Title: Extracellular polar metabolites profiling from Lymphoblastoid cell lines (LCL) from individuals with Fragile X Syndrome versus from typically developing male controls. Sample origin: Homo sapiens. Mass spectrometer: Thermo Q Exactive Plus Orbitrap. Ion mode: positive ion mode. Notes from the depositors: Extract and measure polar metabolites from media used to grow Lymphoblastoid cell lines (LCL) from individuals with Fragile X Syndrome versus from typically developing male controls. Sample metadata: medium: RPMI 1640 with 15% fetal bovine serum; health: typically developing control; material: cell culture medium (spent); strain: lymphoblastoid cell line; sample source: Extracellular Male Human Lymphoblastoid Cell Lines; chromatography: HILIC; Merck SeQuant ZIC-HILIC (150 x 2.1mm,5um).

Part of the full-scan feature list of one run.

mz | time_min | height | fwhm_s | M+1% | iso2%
154.097 | 8.92 | 6.3e4 | 52 | - | -
252.144 | 8.92 | 5.4e4 | 54 | - | -
137.071 | 8.92 | 5.3e4 | 59 | - | -
159.100 | 8.92 | 4.5e4 | 46 | - | -
180.138 | 8.92 | 4.5e4 | 30 | - | -
187.001 | 8.95 | 3.4e5 | 14 | - | -
323.002 | 8.95 | 3.1e5 | 10 | - | -
344.983 | 8.95 | 2.4e5 | 12 | - | -
324.997 | 8.95 | 1.4e5 | 10 | - | -
366.965 | 8.95 | 1.1e5 | 10 | - | -
311.033 | 8.95 | 1.1e5 | 7 | - | -
230.023 | 8.95 | 9.3e4 | 16 | - | -
182.022 | 8.95 | 7.3e4 | 14 | - | -
323.999 | 8.95 | 7.1e4 | 6 | - | -
345.033 | 8.95 | 6.9e4 | 12 | - | -
289.051 | 8.95 | 6.7e4 | 9 | - | -
116.962 | 8.95 | 6.0e4 | 49 | - | -
302.134 | 8.95 | 5.8e4 | 12 | - | -
274.012 | 8.95 | 5.3e4 | 10 | - | -
193.983 | 8.95 | 5.2e4 | 7 | - | -
166.046 | 8.95 | 4.5e4 | 46 | - | -
333.027 | 8.97 | 1.6e5 | 10 | - | -
346.979 | 8.97 | 1.3e5 | 9 | - | -
355.010 | 8.97 | 8.5e4 | 12 | - | -
252.973 | 8.97 | 8.3e4 | 15 | - | -
367.015 | 8.97 | 6.4e4 | 10 | - | -
169.097 | 8.97 | 6.1e4 | 14 | - | -
256.081 | 8.97 | 5.9e4 | 17 | - | -
485.289 | 8.97 | 5.2e4 | 64 | - | -
140.070 | 8.97 | 4.5e4 | 12 | - | -
160.097 | 8.97 | 4.4e4 | 23 | - | -
168.069 | 8.99 | 2.8e5 | 56 | - | -
241.129 | 8.99 | 1.4e5 | 15 | - | -
237.087 | 8.99 | 8.5e4 | 84 | - | -
113.103 | 8.99 | 5.6e4 | 48 | - | -
130.154 | 8.99 | 4.5e4 | 16 | - | -
210.124 | 8.99 | 4.0e4 | 17 | - | -
212.084 | 8.99 | 3.7e4 | 10 | - | -
170.129 | 8.99 | 3.4e4 | 36 | - | -
199.990 | 9.02 | 1.4e5 | 12 | - | -
